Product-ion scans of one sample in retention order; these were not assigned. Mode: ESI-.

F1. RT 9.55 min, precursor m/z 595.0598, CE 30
265.148:999 516.796:270 576.761:142 59.015:126 141.015:70 396.880:47 145.103:43 558.740:39 558.792:28 511.264:27 474.814:26

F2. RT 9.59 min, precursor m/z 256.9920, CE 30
178.983:999 238.951:544 194.938:301 158.927:296 196.909:183 176.934:163 220.949:160 130.954:151 78.959:141 220.899:141 174.944:133 150.938:131 220.929:123 131.002:108 238.867:107 196.990:106 220.861:105 132.928:102 194.910:83 238.927:80 212.905:75 238.888:75

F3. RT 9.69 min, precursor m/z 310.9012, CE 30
274.881:999 232.924:135 214.912:22

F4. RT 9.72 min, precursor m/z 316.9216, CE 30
194.904:999 280.847:480 176.905:317 298.892:247 298.920:247 116.923:232 216.908:211 280.891:160 254.883:152 280.879:80 78.960:42

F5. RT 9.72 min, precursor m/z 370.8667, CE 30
352.864:999 274.882:342 292.888:136 334.873:70 59.013:41 248.985:40 149.008:31

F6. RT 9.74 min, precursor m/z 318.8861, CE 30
145.063:999 145.096:777 127.050:519

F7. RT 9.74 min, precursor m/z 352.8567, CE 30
334.859:999 96.965:403 59.013:315

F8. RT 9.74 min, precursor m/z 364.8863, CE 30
274.878:999 292.895:704

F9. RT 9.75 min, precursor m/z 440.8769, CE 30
265.149:999 267.143:667 404.832:253 422.865:97 404.906:32 96.961:31

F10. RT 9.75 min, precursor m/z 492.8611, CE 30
412.830:999 59.016:432 378.829:273 456.833:225 60.994:110

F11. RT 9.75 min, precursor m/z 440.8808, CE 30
265.148:999 267.145:616 422.866:500 340.865:234 404.831:156 266.145:94 422.823:67 358.893:62 340.911:60 294.906:56 404.810:49 404.904:49 374.856:48 145.087:39 96.967:32 340.889:30 43.002:21

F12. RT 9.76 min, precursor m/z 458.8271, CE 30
422.862:999 422.844:849 358.871:828 422.879:699 404.838:440 340.865:336 440.822:306 396.855:290 362.844:254 340.889:224 440.802:153 396.837:145 378.864:142 374.832:141 43.001:127 265.145:119

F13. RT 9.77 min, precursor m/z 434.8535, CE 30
398.815:999 398.869:602 380.847:588 380.861:576 416.834:460 380.817:452 398.846:364 328.862:336 316.870:330 416.858:298 59.014:295 374.853:263 352.861:249 398.907:212 318.890:207 362.830:202 338.856:195 310.913:187 265.140:173 167.034:171 78.957:165 373.839:154

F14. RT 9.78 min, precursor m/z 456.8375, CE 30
420.828:999 402.838:586 378.822:474 420.855:466 420.879:366 374.842:251 265.145:211 456.834:208 43.001:64 59.012:50

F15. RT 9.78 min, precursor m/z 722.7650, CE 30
704.751:999 686.731:658 673.775:651 686.680:329

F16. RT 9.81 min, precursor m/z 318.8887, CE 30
145.099:999 145.060:879 282.896:638 238.891:520 282.957:494 154.945:383 127.054:272 178.900:247 218.968:196 256.903:186 300.948:164 177.896:152 43.000:149 300.904:132 260.936:122 196.899:106 194.904:106 96.959:100 59.013:100 160.993:99 116.927:97 282.836:96

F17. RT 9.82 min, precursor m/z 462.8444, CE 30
444.846:999 426.886:633 426.825:374 444.821:294 396.876:278 444.902:264 382.848:218 364.840:213 384.893:164 382.873:164 362.874:159 59.012:139 400.851:112 384.876:109 362.899:106 338.856:103 248.978:88 426.912:58 316.866:50

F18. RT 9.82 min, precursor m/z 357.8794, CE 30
61.989:999 258.923:457 321.882:35 194.907:34 297.911:34

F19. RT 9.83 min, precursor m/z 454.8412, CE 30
418.832:999 418.813:651 400.839:614 418.856:349 392.801:225 265.148:222 116.927:221 336.846:208 436.824:190 400.883:182 400.804:159 374.840:132 61.990:107 281.131:76 436.801:47 42.003:44 376.856:44 59.013:26

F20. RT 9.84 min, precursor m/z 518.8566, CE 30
500.832:999 456.828:886 482.809:758 482.833:752 418.839:611 464.879:275 438.814:267 265.148:260 418.864:196 266.150:156 436.844:133 418.877:130 482.858:102 464.832:69

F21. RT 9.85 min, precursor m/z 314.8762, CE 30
61.990:999 258.928:762 296.864:479 248.970:452 214.910:446 248.999:439 236.899:368 276.886:318 260.927:309 254.907:305 232.923:292 194.904:267 176.904:254 116.928:204 260.872:112

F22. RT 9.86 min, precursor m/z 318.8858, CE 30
282.958:999 145.092:711 116.928:581 145.061:475 154.948:391 300.958:370 282.857:215 282.904:215 258.920:206 127.042:193 145.068:152 43.001:67 238.891:66 178.897:57

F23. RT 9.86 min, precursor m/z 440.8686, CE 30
265.147:999 422.860:745 267.147:682 340.871:293 404.838:238 266.156:186 378.846:133 404.903:69 378.904:67 374.853:66 360.880:65 360.905:43 404.883:33 422.807:23 386.845:22

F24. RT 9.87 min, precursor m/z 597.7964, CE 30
543.806:999 561.762:677 561.792:592 561.852:254 561.822:85 543.831:83

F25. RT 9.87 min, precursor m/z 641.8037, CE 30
605.777:999 605.824:492 587.820:352 587.787:242 563.798:158 623.755:83 439.832:70 61.989:26

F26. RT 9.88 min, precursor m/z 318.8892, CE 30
282.952:999 238.890:418 145.102:266 196.909:253 145.055:217 96.963:133 43.001:129 300.896:78 258.928:72

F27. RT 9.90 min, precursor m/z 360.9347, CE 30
265.146:999 276.876:485 59.014:464 257.923:345 342.860:341 342.895:341 342.875:267 316.874:197 274.880:178 43.001:176 96.963:109 61.987:87 78.958:66 282.958:62

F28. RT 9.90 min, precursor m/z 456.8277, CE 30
420.843:999 402.850:188 318.895:167 402.795:156 362.899:119 340.876:115 420.876:96 78.962:69 274.884:52 420.896:32 43.001:20

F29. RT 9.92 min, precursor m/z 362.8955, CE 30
238.898:999 344.927:835 259.915:816 220.893:418 243.976:351 278.940:282 59.013:259 43.000:221 238.913:174 318.893:100 259.952:91 127.045:63

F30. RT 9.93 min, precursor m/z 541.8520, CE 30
505.812:999 523.827:364 523.810:167 441.828:139 479.841:116 265.146:108 523.847:91 505.839:89 505.863:89 465.840:86 43.003:78 505.788:60 479.792:58

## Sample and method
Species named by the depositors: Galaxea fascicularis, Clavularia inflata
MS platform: ABI Sciex 6600 TripleTOF
Study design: Two symbiotic corals, the stony coral Galaxea fascicularis and the soft coral Clavularia inflata, were exposed to acute heat stress (33 °C for 72 h) or kept at 27 °C. Whole holobiont metabolomes were compared to identify lineage-specific thermal responses.
This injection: material: whole coral holobiont; treatment: control (27 °C); method: HILIC, negative mode; time: 72 h; chromatography: HILIC; ACQUITY UPLC BEH Amide (100 x 2.1mm,1.7um)
Project: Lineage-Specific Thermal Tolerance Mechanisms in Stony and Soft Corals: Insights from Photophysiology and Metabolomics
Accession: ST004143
